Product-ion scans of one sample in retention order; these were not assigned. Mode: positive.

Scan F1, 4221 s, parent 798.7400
Major (above 20% of base peak): 523.6285, 524.5880, 525.5709, 552.5991, 553.6009
Moderate (5-20%): 496.5330, 497.5339, 551.6400, 581.7133, 657.7128
Minor (below 5%): 184.0809, 495.5716, 526.2626, 554.5053, 579.7557, 580.6418, 780.9043

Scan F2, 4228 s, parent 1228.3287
Major (above 20% of base peak): 616.5460, 617.5593, 622.4962, 623.5173, 650.6090, 651.5518
Moderate (5-20%): 594.5601, 652.4604
Minor (below 5%): 507.4631, 518.7828, 524.5482, 526.7576, 546.5591, 574.5854, 595.6882, 602.7098, 611.4578, 613.6993, 614.6853, 624.5868, 625.4907, 639.6614, 640.5720, 641.6409, 644.6995, 653.4097, 667.6821, 668.7698, 890.0935, 962.9949, 972.9053, 974.0157, 1096.2982, 1123.1614, 1145.1632, 1210.7279

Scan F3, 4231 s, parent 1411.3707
Major (above 20% of base peak): 302.3503, 430.3303, 446.3987, 467.4336, 603.7825, 670.6700, 751.8650, 752.7277, 780.7201, 800.0265, 800.8031, 805.1721, 808.7526, 809.7853, 849.6647, 850.9012, 851.7040, 858.9562, 906.6838, 1099.3290, 1105.3180, 1106.3409, 1156.2905, 1198.6171, 1252.2344, 1376.7622, 1392.4528, 1393.2412, 1393.9863
Moderate (5-20%): 535.6827, 824.7795, 863.6927, 1083.8733, 1299.3562, 1365.0764, 1366.8085

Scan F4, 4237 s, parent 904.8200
Major (above 20% of base peak): 603.6512, 604.6719, 605.6458, 606.6626, 607.7181, 623.6171, 887.9395
Moderate (5-20%): 577.6305, 578.6083, 579.6470, 601.6550, 602.6561, 625.6311, 631.6732, 632.7286, 633.6891, 869.9568, 886.8596
Minor (below 5%): 339.3986, 341.3348, 575.6674, 576.6091, 597.5814, 598.8652, 599.7303, 600.7698, 617.5833, 621.6561, 622.5787, 629.7216, 630.7468, 647.6626, 648.7231, 649.7748, 651.6641, 888.7427

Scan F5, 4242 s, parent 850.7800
Major (above 20% of base peak): 549.6233, 550.6479, 551.6236, 552.6262, 553.6255, 576.6370, 577.6374, 578.6649, 579.6552, 605.6539, 833.9824
Moderate (5-20%): 524.6268, 525.5930, 548.6605, 575.6536, 604.6626, 607.7559
Minor (below 5%): 313.3456, 314.3031, 523.6344, 547.8458, 580.7634, 581.7483, 603.7700, 606.6949, 815.9427, 833.0454

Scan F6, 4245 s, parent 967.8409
Major (above 20% of base peak): 184.0732
Moderate (5-20%): 123.1181, 210.7632, 913.4183
Minor (below 5%): 92.0334, 99.0470, 104.9089, 106.8947, 111.1154, 117.9549, 122.0425, 137.9256, 145.9777, 152.0195, 227.1721, 240.9618, 344.2503, 440.4675, 500.1831, 505.7131, 584.2335, 588.4172, 733.9258, 746.2775

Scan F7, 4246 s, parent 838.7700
Major (above 20% of base peak): 537.6049, 538.6149, 539.5933, 551.6122, 552.6272, 553.6254, 563.6279, 564.6434, 565.6039, 578.6366, 579.6306, 593.6310, 821.8727
Moderate (5-20%): 524.5952, 525.5811, 536.5894, 550.6064, 566.6283, 567.6372, 577.6431, 591.6481, 592.6402, 820.9180
Minor (below 5%): 509.5969, 510.5107, 523.6140, 535.6886, 540.6116, 549.5939, 580.6873, 581.5912, 606.7290, 607.7274, 761.7264, 779.7754, 791.7169

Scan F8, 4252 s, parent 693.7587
Major (above 20% of base peak): 675.7641, 676.7547
Moderate (5-20%): 633.6661, 674.9871
Minor (below 5%): 153.1046, 155.1386, 312.2765, 328.1227, 338.2959, 356.4348, 357.4078, 369.4509, 383.3248, 410.3452, 411.4508, 427.4431, 534.0372, 537.8071, 548.8964, 564.4127, 576.8167, 578.7676, 592.6902, 604.6362, 607.2548, 616.3952, 619.4400, 632.9606, 634.3276, 635.6218, 636.7433, 637.8399, 647.8483, 648.9783, 667.0058, 677.7182

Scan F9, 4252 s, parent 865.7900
Major (above 20% of base peak): 564.6246, 565.6255, 566.6229, 578.6491, 579.6119, 580.6375, 591.6447, 592.6502, 605.6453, 848.9510
Moderate (5-20%): 289.2806, 509.5617, 527.5966, 535.5618, 545.6584, 550.6987, 551.6334, 552.6022, 553.6064, 563.6658, 571.6122, 577.6526, 590.6567, 593.6675, 594.6546, 604.6948, 606.6551, 619.6434, 620.7164, 848.0789
Minor (below 5%): 313.3302, 339.3564, 567.7501, 576.6915, 583.6042, 589.6942

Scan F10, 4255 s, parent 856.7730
Major (above 20% of base peak): 184.0731, 264.2685
Minor (below 5%): 95.0855, 108.0730, 111.1173, 120.9742, 123.1164, 143.8202, 185.0767, 300.9479, 334.1585, 366.2437, 388.4032, 494.7935, 502.5019, 507.2223, 529.8711, 571.8027, 578.5322, 600.5037, 600.6021, 604.0811, 677.2681, 795.3727

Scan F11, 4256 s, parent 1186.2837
Major (above 20% of base peak): 580.6385, 606.6530
Moderate (5-20%): 546.3710, 547.3719
Minor (below 5%): 101.0201, 171.9959, 254.0029, 259.7345, 274.6951, 295.9456, 352.3927, 411.2526, 415.2492, 430.4195, 433.0979, 455.2143, 516.1555, 551.9568, 828.6797, 894.0283, 1151.0159

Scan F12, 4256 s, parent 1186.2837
Major (above 20% of base peak): 580.7384, 606.7736
Moderate (5-20%): 546.4368, 547.5194
Minor (below 5%): 562.8220, 574.5994, 581.6371, 588.7906, 604.7842, 605.9148, 607.8889, 651.6066, 1168.2533

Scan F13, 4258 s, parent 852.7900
Major (above 20% of base peak): 551.6061, 552.6140, 553.6074, 577.6313, 578.6414, 579.6121
Moderate (5-20%): 550.6343, 607.6740, 835.9272
Minor (below 5%): 524.6107, 525.6685, 549.6466, 554.5096, 580.5785, 581.7241, 606.6537, 835.0813

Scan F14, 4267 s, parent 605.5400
Major (above 20% of base peak): 247.2321, 248.2504, 265.2721, 266.2614, 321.2892, 322.2908, 530.5953
Moderate (5-20%): 135.0805, 149.1030, 151.1355, 267.2509, 323.3250, 339.2899, 340.3061, 531.5627, 548.5784, 586.6667, 587.7040
Minor (below 5%): 136.0302, 150.1743, 163.1064, 165.1382, 304.2740, 341.2971, 512.6017, 549.6807

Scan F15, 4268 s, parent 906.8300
Major (above 20% of base peak): 604.6661, 605.6688, 606.6836, 607.6498, 889.9893
Moderate (5-20%): 603.6864, 625.6713
Minor (below 5%): 577.6045, 578.7239, 579.7216, 580.7376, 599.7145, 608.6920, 622.7499, 623.8000, 624.8699, 631.9261, 633.7104, 634.8419, 635.7253, 649.7804, 872.0027, 889.0417

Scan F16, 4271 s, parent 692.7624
Major (above 20% of base peak): 675.6890
Moderate (5-20%): 370.3939
Minor (below 5%): 139.1448, 141.0734, 153.0596, 155.1331, 167.1680, 169.2004, 183.2266, 195.2126, 300.2668, 356.4389, 673.8721

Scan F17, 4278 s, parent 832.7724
Major (above 20% of base peak): 184.0731, 264.2686
Moderate (5-20%): 166.9034, 185.0762, 282.2801, 398.3174, 576.8325, 603.5079, 610.6684, 611.3795, 612.6725, 672.7619, 816.5095
Minor (below 5%): 137.8877, 154.0148, 352.2433

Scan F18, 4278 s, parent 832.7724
Major (above 20% of base peak): 504.6865, 533.6111, 548.9943, 549.6956, 563.7399, 564.7559, 575.7410, 576.7172, 814.9442, 815.9507
Moderate (5-20%): 184.0972, 267.2764, 355.1751, 356.2163, 384.4083, 466.5229, 474.7409, 509.6750, 546.7192, 547.6406, 550.7450, 559.6041, 561.8505, 562.7115, 566.8506, 577.6254, 578.8076, 592.6710, 603.6044, 604.6370, 647.7100, 700.2947, 772.3467, 774.4373, 791.0714, 797.8901

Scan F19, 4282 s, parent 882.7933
Major (above 20% of base peak): 599.5939, 600.6100, 625.6698
Moderate (5-20%): 597.6273, 598.6958, 601.6743, 626.7272, 627.5760, 864.9067, 865.9828
Minor (below 5%): 240.2972, 266.3346, 559.6586, 561.6392, 572.5649, 573.7261, 577.6265, 578.7327, 579.6912, 580.6462, 581.7057, 582.7205, 583.7671, 602.6962, 604.7222, 606.7970, 628.6968, 653.7928, 826.7551, 847.8872, 863.9950

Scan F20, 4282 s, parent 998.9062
Major (above 20% of base peak): 981.0964
Moderate (5-20%): 590.7256, 603.8099, 642.7554, 939.0488, 940.1617, 942.9209, 953.1918, 954.3943, 963.2292, 982.0238
Minor (below 5%): 477.5147, 542.6301, 577.7784, 601.6836, 631.9313, 674.6491, 682.8273, 690.9266, 734.6250, 746.2941, 792.9747, 816.0457, 838.8403, 840.3055, 852.9052, 887.2523, 906.7412, 918.8217, 935.2905, 941.0808, 955.0757, 969.1567, 970.9789, 971.9738, 990.0590

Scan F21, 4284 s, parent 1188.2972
Major (above 20% of base peak): 580.6388, 581.6418, 608.6694, 609.6732
Moderate (5-20%): 296.3314
Minor (below 5%): 297.3322, 324.3642, 352.3925, 353.3929, 562.6382, 590.6592, 591.6628, 1151.2391

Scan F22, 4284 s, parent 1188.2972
Major (above 20% of base peak): 580.7858, 581.7724, 608.8167, 609.7839
Minor (below 5%): 562.7762, 563.8610, 582.7330, 610.4707

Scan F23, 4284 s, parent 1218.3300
Major (above 20% of base peak): 608.6699, 609.6737, 610.6772
Minor (below 5%): 296.3317, 297.3354, 352.3937, 353.3966, 591.6617, 592.6649

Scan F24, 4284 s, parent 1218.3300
Major (above 20% of base peak): 608.8555, 609.7938, 610.7372
Minor (below 5%): 611.3857

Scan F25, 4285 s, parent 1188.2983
Major (above 20% of base peak): 580.6389, 608.6694
Moderate (5-20%): 296.3309, 324.3618, 352.3933, 562.6282, 590.6594
Minor (below 5%): 268.2997, 300.3247, 356.3871, 1151.0614

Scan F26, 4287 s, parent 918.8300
Major (above 20% of base peak): 604.6796, 605.6773, 617.7123, 618.6896, 619.6788, 901.9868
Moderate (5-20%): 590.6774, 591.6962, 603.6847, 631.7307, 632.7081, 633.7076, 901.0607
Minor (below 5%): 576.7327, 577.6873, 589.6521, 592.7467, 593.6060, 606.6154, 607.6365, 616.7086, 620.6333, 621.6342, 629.8035, 630.7035, 635.7870, 645.8467, 646.8248, 647.8439, 884.0380, 900.0608, 902.8573

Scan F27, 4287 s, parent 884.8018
Major (above 20% of base peak): 184.0730, 264.2675
Moderate (5-20%): 95.0856, 106.8861, 212.9726, 244.9702, 323.1967, 336.7273, 436.3013, 443.4456, 538.6089, 667.6285, 680.2510
Minor (below 5%): 153.0970, 257.0561, 571.1404, 855.0158

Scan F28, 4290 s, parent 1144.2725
Major (above 20% of base peak): 422.0291, 521.6185, 524.7342, 532.5106, 537.5220, 552.9099, 583.6288, 749.6776, 891.7737, 892.8400, 1043.0352, 1080.6530, 1081.4532, 1096.4786, 1101.3152, 1114.2323, 1126.2059
Moderate (5-20%): 518.7850, 561.5833, 606.8965, 621.1046, 700.5651, 715.2766, 888.2291, 1078.2531, 1085.0397, 1088.0432, 1127.8130, 1135.1071
Minor (below 5%): 443.1781, 995.3888

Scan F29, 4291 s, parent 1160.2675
Major (above 20% of base peak): 552.6073, 553.6105, 608.6695, 609.6732
Moderate (5-20%): 296.3308, 546.3704, 580.6388, 581.6407
Minor (below 5%): 297.3347, 300.3261, 352.3939, 353.3929, 535.5986, 574.3994, 591.6608, 629.4768, 758.1129, 820.6172, 1050.6149, 1151.2781

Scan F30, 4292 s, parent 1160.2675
Major (above 20% of base peak): 552.7134, 553.7065, 608.7756, 609.7678
Moderate (5-20%): 546.4814, 580.7849, 581.7509, 610.5264
Minor (below 5%): 534.7776, 547.4521, 554.6150, 574.5166

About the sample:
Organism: Homo sapiens
Instrument: LTQ Orbitrap Velos
Time: 12 h
Treatment: icMERS-CoV infection
Extract: MPLEx chloroform/methanol, lipid phase
Material: primary human airway epithelial cells
Method: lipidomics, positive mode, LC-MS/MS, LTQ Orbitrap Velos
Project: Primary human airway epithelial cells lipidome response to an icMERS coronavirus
